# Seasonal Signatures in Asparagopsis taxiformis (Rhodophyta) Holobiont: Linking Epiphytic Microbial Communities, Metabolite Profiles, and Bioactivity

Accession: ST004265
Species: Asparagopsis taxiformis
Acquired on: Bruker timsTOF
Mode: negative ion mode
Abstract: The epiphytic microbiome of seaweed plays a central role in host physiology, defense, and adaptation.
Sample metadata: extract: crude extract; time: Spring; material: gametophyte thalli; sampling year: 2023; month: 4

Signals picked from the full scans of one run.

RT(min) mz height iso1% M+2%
0.51 192.8968 7.5e3 - -
0.51 196.8869 6.5e3 - -
0.51 142.9177 6.4e3 - -
0.51 422.7781 6.4e3 - -
0.51 202.8988 6.2e3 - -
0.51 130.0876 6.0e3 - -
0.51 416.7836 5.8e3 - -
0.51 348.7773 5.6e3 - -
0.51 104.9750 4.8e3 - -
0.51 176.8980 4.8e3 - -
0.51 365.0328 4.6e3 - -
0.51 507.1946 4.5e3 - -
0.51 399.7870 3.9e3 - -
0.51 458.8998 3.8e3 - -
0.51 311.0519 3.8e3 - -
0.54 222.9291 2.0e4 - -
0.54 220.9312 1.8e4 - -
0.54 283.0294 1.6e4 21 20
0.54 228.8333 1.1e4 - -
0.54 417.0875 1.0e4 28 -
0.54 332.7286 1.0e4 - -
0.54 334.7261 9.3e3 - -
0.54 134.9858 7.5e3 - -
0.54 264.7375 7.4e3 - -
0.54 211.8835 7.1e3 - -
0.54 262.7394 6.9e3 - -
0.54 381.0061 6.5e3 - -
0.54 140.9196 5.8e3 - -
0.54 299.0994 5.2e3 - -
0.54 358.8446 5.2e3 - -
0.54 208.9108 4.5e3 - -
0.54 300.7738 4.3e3 - -
0.54 438.9913 4.1e3 - -
0.54 298.7756 3.9e3 - -
0.54 344.8325 3.2e3 - -
0.57 126.9053 8.1e5 - -
0.57 228.8138 6.9e4 - -
0.57 230.8117 6.1e4 - -
0.57 343.0383 3.5e4 38 30
0.57 335.0848 2.8e4 23 17
0.57 176.9816 1.3e4 - -
0.57 198.8406 1.3e4 - -
0.57 202.8364 1.1e4 - -
0.57 156.8885 7.8e3 - -
0.57 364.9415 6.8e3 - -
0.57 154.8908 6.4e3 - -
0.57 206.9826 6.1e3 - -
0.57 322.9305 5.5e3 - -
0.57 362.9426 5.3e3 - -
0.57 180.9183 5.2e3 - -
0.57 178.9202 4.8e3 - -
0.57 241.0187 3.8e3 - -
0.57 236.9932 3.7e3 - -
0.60 201.0260 3.5e5 17 14
0.60 159.0154 3.3e4 15 17
0.60 187.0103 2.9e4 18 13
0.60 157.0360 1.9e4 17 -
0.60 143.0203 1.5e4 16 16
0.60 301.0275 1.4e4 32 32
0.60 329.0226 6.7e3 36 -
0.60 296.6878 5.7e3 - -
0.60 115.0253 3.7e3 - -
0.60 356.8741 3.7e3 - -
0.60 144.9996 3.6e3 - -
0.64 117.0046 4.4e3 - -
0.64 287.0121 4.2e3 - -
0.64 342.6761 4.0e3 - -
0.67 174.9931 8.4e3 - -
0.67 359.0159 5.9e3 - -
0.67 202.9880 4.4e3 - -
0.67 317.0055 3.2e3 - -
0.70 217.0037 4.7e4 8 -
0.72 380.7150 7.0e4 - -
0.77 215.8494 3.3e3 - -
0.77 390.6623 3.1e3 - -
0.77 388.6642 3.1e3 - -
0.79 168.9469 2.8e5 5 70
0.79 109.9334 6.5e3 - -
0.79 140.9520 3.8e3 - -
0.83 214.8942 7.0e4 5 27
0.83 212.8965 5.5e4 5 -
0.83 111.9305 4.0e3 - -
0.86 188.9059 1.3e4 - -
0.91 256.8463 1.7e4 - -
0.93 258.8441 3.5e4 6 49
0.97 436.6500 5.5e3 - -
1.13 226.8309 7.0e3 - -
1.15 438.6504 4.7e3 - -
1.25 276.8001 8.6e4 - -
1.53 158.9180 2.7e4 - -
1.55 162.9122 1.0e4 - -
1.56 160.9151 2.8e4 - -
1.60 444.6443 3.6e3 - -
1.62 380.7150 3.7e4 - -
2.19 182.8254 3.9e3 - -
2.20 250.7545 4.9e3 - -
2.24 252.7523 5.1e3 - -
2.29 146.9494 8.5e3 - -
2.31 328.7239 3.9e3 - -
2.36 160.8434 3.5e3 - -
2.62 141.0173 4.9e3 - -
3.66 194.8762 8.6e3 - -
3.70 192.8792 7.1e3 - -
3.70 196.8732 4.5e3 - -
3.85 222.9155 5.0e3 - -
3.99 204.9470 4.6e3 - -
4.02 394.8519 4.0e3 - -
4.19 116.8936 8.2e3 - -
4.21 238.8264 2.1e4 - -
4.21 240.8237 1.6e4 - -
4.21 236.8289 1.1e4 - -
4.21 242.8210 4.2e3 - -
4.25 114.8958 6.2e3 - -
4.28 420.1882 3.3e3 - -
4.35 328.8804 4.8e3 - -
4.56 284.7739 1.9e4 - -
4.57 280.7787 8.3e3 - -
4.57 286.7713 7.2e3 - -
4.59 282.7762 2.2e4 - -
4.80 242.1771 4.7e3 - -
5.04 284.8153 3.3e3 - -
5.06 326.7261 1.5e4 - -
5.06 181.1350 4.7e3 - -
5.08 302.7894 4.1e3 - -
5.10 160.8434 1.9e4 - -
5.10 330.7216 8.8e3 - -
5.12 328.7239 1.8e4 - -
5.13 158.8454 9.6e3 - -
5.15 324.7282 4.6e3 - -
5.17 348.7373 9.8e3 - -
5.17 346.7394 9.6e3 - -
5.17 162.8414 8.9e3 - -
5.17 209.0859 5.9e3 - -
5.19 138.9405 4.3e3 - -
5.19 140.9383 3.9e3 - -
5.26 404.6953 2.6e4 - -
5.26 406.6929 1.6e4 - -
5.26 408.6905 5.5e3 - -
5.26 400.6997 5.4e3 - -
5.26 322.7714 3.2e3 - -
5.28 402.6977 2.0e4 - -
5.28 394.7256 4.7e3 - -
5.35 221.0678 3.7e3 - -
5.38 448.6452 7.4e5 6 81
5.38 446.6474 4.4e5 5 -
5.38 452.6409 2.2e5 5 13
5.38 444.6494 1.0e5 6 -
5.38 368.7187 5.6e4 5 42
5.38 366.7210 4.4e4 5 -
5.38 364.7233 1.5e4 - -
5.38 288.8101 9.2e3 - -
5.38 290.8083 5.8e3 - -
5.38 286.8123 4.8e3 - -
5.38 372.7143 3.9e3 - -
5.38 392.7770 3.5e3 - -
5.38 261.0604 3.3e3 - -
5.38 394.7747 3.2e3 - -
5.40 239.0783 1.7e4 20 -
5.43 498.1269 4.2e3 - -
5.43 500.1252 3.6e3 - -
5.44 418.2006 8.3e4 25 4
5.44 440.1826 6.9e3 27 -
5.47 370.6756 5.3e3 - -
5.47 157.1239 5.0e3 - -
5.49 293.1768 1.1e5 18 -
5.49 236.1061 3.6e4 16 -
5.49 221.1551 2.2e4 14 -
5.49 220.1475 7.4e3 - -
5.49 315.1586 6.8e3 - -
5.49 355.1514 4.1e3 - -
5.53 164.0720 6.0e3 - -
5.55 494.5930 3.1e4 - -
5.55 492.5948 3.0e4 - -
5.55 490.5972 1.5e4 - -
5.55 496.5908 1.5e4 - -
5.55 372.6738 7.9e3 - -
5.57 374.6714 5.1e3 - -
5.63 221.0860 8.2e3 - -
5.66 288.8824 3.8e4 9 48
5.66 286.8851 2.8e4 11 -
5.66 332.8720 1.9e4 13 48
5.66 330.8753 1.4e4 14 -
5.66 460.7845 9.7e3 - -
5.66 458.7875 7.0e3 - -
5.66 462.7815 4.8e3 - -
5.68 292.8764 3.5e3 - -
5.76 540.5814 5.9e4 6 70
5.76 538.5835 4.4e4 6 -
5.76 536.5857 1.1e4 - -
5.76 544.5776 9.7e3 - -
5.76 676.6331 5.7e3 - -
5.76 526.6873 4.6e3 - -
5.76 524.6973 3.3e3 - -
5.78 528.6816 6.2e3 - -
5.78 678.6308 5.5e3 - -
5.78 530.6789 4.4e3 - -
5.80 545.7252 7.4e3 - -
5.80 547.7229 5.1e3 - -
5.80 543.7274 4.3e3 - -
5.85 440.8616 4.4e3 - -
6.03 260.9371 3.4e4 11 65
6.03 530.5928 5.3e3 - -
6.03 298.9109 4.0e3 - -
6.03 414.8144 4.0e3 - -
6.03 528.5947 3.6e3 - -
6.03 532.5904 3.3e3 - -
6.05 316.8772 1.6e4 12 -
6.05 314.8801 1.3e4 - -
6.05 140.9785 3.5e3 - -
6.07 574.5426 1.4e5 5 78
6.07 572.5446 8.2e4 6 -
6.07 578.5380 4.2e4 6 14
6.07 368.7189 3.6e4 5 50
6.07 366.7210 3.0e4 - -
6.07 570.5466 2.0e4 - -
6.07 286.7407 1.2e4 - -
6.07 364.7230 9.7e3 - -
6.07 414.7075 9.3e3 - -
6.07 286.7947 8.3e3 - -
6.07 416.7047 6.6e3 - -
6.07 284.7426 5.9e3 - -
6.07 288.7924 5.3e3 - -
6.07 288.7386 5.2e3 - -
6.07 264.9307 4.4e3 - -
6.07 412.7094 3.9e3 - -
6.07 284.7968 3.8e3 - -
6.07 372.7140 3.6e3 - -
6.09 280.9004 5.6e3 - -
6.09 171.1394 4.6e3 - -
6.09 242.9265 3.1e3 - -
6.11 296.9139 4.0e3 - -
6.13 318.8742 7.8e3 - -
6.13 278.9032 5.2e3 - -
6.15 206.9504 1.0e4 - -
6.15 412.6684 7.8e3 - -
6.15 410.6707 5.2e3 - -
6.15 414.6662 4.9e3 - -
6.15 618.4921 3.1e3 - -
6.17 277.1816 6.9e3 - -
6.21 572.5042 5.1e4 6 76
6.21 570.5062 4.0e4 - -
6.21 318.7444 2.0e4 - -
6.21 320.7425 1.9e4 - -
6.21 576.5000 1.6e4 - -
6.21 568.5078 1.5e4 - -
6.21 316.7464 7.2e3 - -
6.21 322.7400 7.0e3 - -
6.21 250.7544 4.1e3 - -
6.21 416.8117 3.8e3 - -
6.21 252.7519 3.2e3 - -
6.23 206.1556 5.1e3 - -
6.23 182.8254 5.1e3 - -
6.27 221.1554 1.5e4 15 -
6.27 312.9150 5.1e3 - -
6.29 235.1222 2.4e4 15 -
6.29 292.1931 6.9e3 - -
6.29 352.2143 3.6e3 - -
6.31 259.1922 1.1e4 16 -
6.31 294.9045 9.4e3 - -
6.31 100.9859 3.3e3 - -
6.33 188.9398 2.2e4 - -
6.34 400.8690 8.1e3 - -
6.34 223.0288 4.4e3 - -
6.34 204.9138 3.4e3 - -
6.39 122.9678 8.3e3 - -
6.45 228.9325 1.3e4 - -
6.45 334.8971 1.1e4 - -
6.48 680.6416 5.3e3 - -
6.48 676.6456 3.2e3 - -
6.50 277.1848 7.6e3 20 -
6.50 678.6439 5.3e3 - -
6.50 669.3174 3.1e3 - -
6.55 640.5260 4.2e3 - -
6.55 596.5767 4.1e3 - -
6.55 594.5781 4.0e3 - -
6.60 138.9406 1.0e4 - -
6.60 386.6895 3.6e3 - -
6.60 527.2547 3.3e3 - -
6.62 124.9246 1.2e4 - -
6.62 126.9224 1.0e4 - -
6.62 140.9383 8.6e3 - -
6.62 446.7113 4.1e3 - -
6.62 432.6951 3.9e3 - -
6.64 445.1881 2.4e4 25 -
6.64 265.1090 8.4e3 - -
6.64 297.1539 8.2e3 20 -
6.64 771.3401 5.4e3 - -
6.64 145.0510 4.8e3 - -
6.64 513.0795 3.4e3 - -
6.64 425.1594 3.2e3 - -
6.64 465.0935 3.2e3 - -
6.66 265.1488 1.6e4 - -
6.70 238.7543 9.8e3 - -
6.70 240.7522 8.8e3 - -
6.70 236.7563 3.8e3 - -
6.73 291.2008 7.4e3 - -
6.79 269.1336 4.2e3 - -
6.86 594.9651 4.6e3 - -
6.88 270.1412 1.1e4 29 -
6.90 311.1694 2.7e4 19 -
6.95 601.7880 1.5e4 20 71
6.95 481.2582 1.3e4 21 -
6.95 599.7899 1.1e4 - -
6.95 309.1749 7.6e3 - -
6.98 305.2163 4.6e3 - -
7.00 555.2859 1.3e5 28 8
7.00 577.2681 1.6e4 34 -
7.00 599.2500 1.0e4 34 -
7.00 639.2424 6.0e3 - -
7.00 705.2142 3.8e3 - -
7.04 460.7353 1.6e4 14 -
7.04 116.9287 1.6e4 - -
7.04 482.7411 5.4e3 - -
7.04 458.7372 5.1e3 - -
7.04 705.2939 4.1e3 - -
7.06 462.7326 2.2e4 10 64
7.06 199.1709 1.6e4 - -
7.06 483.2740 1.4e4 - -
7.06 277.1493 1.2e4 33 -
7.06 480.7437 9.9e3 - -
7.06 478.7462 7.9e3 - -
7.06 380.8083 7.2e3 - -
7.06 382.8061 6.2e3 - -
7.06 353.2012 5.0e3 - -
7.06 466.7272 4.7e3 - -
7.06 516.7205 4.4e3 - -
7.06 378.8112 3.7e3 - -
7.06 398.8194 3.6e3 - -
7.06 518.7180 3.2e3 - -
7.09 128.9331 4.1e3 - -
7.09 560.6700 3.9e3 - -
7.09 562.6682 3.3e3 - -
7.11 538.7495 6.9e3 - -
7.11 126.9362 6.1e3 - -
7.11 540.7462 4.3e3 - -
7.11 442.8091 4.3e3 - -
7.12 536.7519 5.6e3 - -
7.12 470.7250 4.4e3 - -
7.12 444.8065 3.2e3 - -
7.14 325.1851 2.7e4 20 6
7.14 440.8120 3.5e3 - -
7.16 316.8769 3.9e3 - -
7.20 293.1787 1.0e4 - -
7.27 372.8169 3.1e3 - -
7.28 653.3232 6.8e3 31 -
7.30 287.2237 1.5e4 - -
7.37 675.3588 6.9e3 32 -
7.40 339.2009 1.9e4 23 -
7.40 653.3771 1.9e4 36 -
7.40 713.3983 1.2e4 42 -
7.40 697.3414 3.2e3 - -
7.43 225.1865 5.7e3 - -
7.45 653.3037 3.5e3 - -
7.47 699.3660 3.5e3 - -
7.49 337.2068 4.6e3 - -
7.50 243.1973 4.8e3 - -
7.52 705.3534 3.3e3 - -
7.54 213.1864 9.6e3 - -
7.54 515.4078 4.6e3 - -
7.54 719.3698 4.3e3 41 -
7.54 370.8198 3.2e3 - -
7.62 473.2839 1.0e4 34 -
7.62 569.6235 5.3e3 - -
7.74 753.3299 3.2e3 - -
7.78 299.2025 3.4e3 - -
7.83 299.2600 3.1e3 - -
7.88 481.3099 5.4e3 32 -
7.88 216.8334 4.8e3 - -
7.88 233.1551 4.6e3 - -
7.90 239.2023 1.0e4 - -
7.99 255.2336 4.4e4 15 -
7.99 301.2183 7.3e3 - -
8.02 227.2023 1.8e5 15 -
8.02 491.3238 2.8e4 31 -
8.02 551.3452 2.2e4 27 -
8.02 513.3058 8.1e3 - -
8.02 527.3004 5.6e3 - -
8.02 537.3298 4.7e3 - -
8.08 623.3214 3.3e3 - -
8.10 277.2181 3.4e3 - -
8.13 250.1459 3.3e3 - -
8.15 449.2232 3.5e3 - -
8.20 666.0617 4.7e3 53 -
8.22 456.2754 3.2e3 - -
8.29 205.1602 1.7e5 17 -
8.35 253.2180 1.6e5 15 -
8.45 303.2338 2.0e4 21 -
8.45 281.2493 1.3e4 19 -
8.45 229.1604 9.2e3 - -
8.45 547.3175 3.6e3 - -
8.47 465.3146 1.3e5 29 5
8.52 241.2179 1.1e5 17 -
8.56 353.3067 2.3e4 21 -
8.58 279.2338 2.9e4 19 -
8.60 271.2286 1.0e4 - -
8.67 484.3067 4.0e4 27 -
8.69 477.3055 6.2e3 - -
8.72 871.4891 5.5e3 47 -
8.72 307.1964 3.4e3 - -
8.78 352.3228 1.8e4 - -
